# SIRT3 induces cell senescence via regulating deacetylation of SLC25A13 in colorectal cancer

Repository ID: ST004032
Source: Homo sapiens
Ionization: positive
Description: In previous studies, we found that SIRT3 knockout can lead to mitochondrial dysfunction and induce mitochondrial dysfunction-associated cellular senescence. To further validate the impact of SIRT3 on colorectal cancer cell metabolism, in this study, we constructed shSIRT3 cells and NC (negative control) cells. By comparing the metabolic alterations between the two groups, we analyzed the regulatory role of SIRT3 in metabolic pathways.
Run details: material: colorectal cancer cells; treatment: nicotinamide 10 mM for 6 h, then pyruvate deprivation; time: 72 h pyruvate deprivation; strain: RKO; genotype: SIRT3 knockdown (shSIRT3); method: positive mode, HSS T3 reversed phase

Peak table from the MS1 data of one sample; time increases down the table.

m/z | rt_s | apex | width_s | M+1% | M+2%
84.0639 | 715 | 1.8e6 | 94 | - | -
454.3267 | 715 | 1.3e6 | 7 | 25 | -
422.2600 | 715 | 4.5e5 | 4 | - | -
819.6029 | 715 | 4.1e5 | 11 | - | -
802.5311 | 715 | 4.1e5 | 7 | - | -
452.3108 | 716 | 2.3e6 | 20 | 23 | -
400.2781 | 716 | 2.2e6 | 4 | 30 | -
509.3769 | 716 | 1.8e6 | 17 | - | -
244.2257 | 716 | 1.7e6 | 4 | - | -
548.2715 | 716 | 1.7e6 | 5 | 33 | -
536.3681 | 716 | 1.7e6 | 20 | - | -
267.7628 | 716 | 1.1e6 | 3 | - | -
493.3739 | 716 | 1.1e6 | 15 | - | -
146.0804 | 716 | 4.3e5 | 13 | - | -
104.1069 | 717 | 2.6e6 | 21 | - | -
294.7680 | 717 | 1.5e6 | 4 | - | -
426.4642 | 717 | 8.3e5 | 3 | - | -
290.6081 | 717 | 8.2e5 | 4 | - | -
440.2743 | 717 | 7.8e5 | 4 | - | -
242.1525 | 717 | 6.8e5 | 3 | - | -
422.3369 | 717 | 5.9e5 | 22 | - | -
760.5079 | 717 | 5.0e5 | 14 | - | -
530.3551 | 717 | 4.1e5 | 14 | - | -
282.9088 | 717 | 3.9e5 | 8 | - | -
312.1112 | 718 | 2.8e6 | 4 | - | -
129.1268 | 718 | 7.9e5 | 5 | - | -
322.1884 | 718 | 5.9e5 | 6 | - | -
128.1065 | 718 | 5.5e5 | 21 | - | -
498.3524 | 718 | 4.8e5 | 4 | - | -
837.6141 | 718 | 3.8e5 | 9 | - | -
170.0955 | 719 | 5.1e6 | 4 | 10 | -
546.3425 | 719 | 1.5e6 | 4 | - | -
413.3712 | 719 | 6.0e5 | 3 | - | -
84.7312 | 719 | 3.9e5 | 15 | - | -
508.3734 | 720 | 5.8e6 | 16 | - | -
84.5074 | 720 | 3.8e6 | 29 | - | -
354.3345 | 720 | 2.1e6 | 11 | - | -
277.2146 | 720 | 7.9e5 | 8 | - | -
127.0497 | 720 | 4.4e5 | 9 | - | -
776.5151 | 720 | 4.4e5 | 7 | - | -
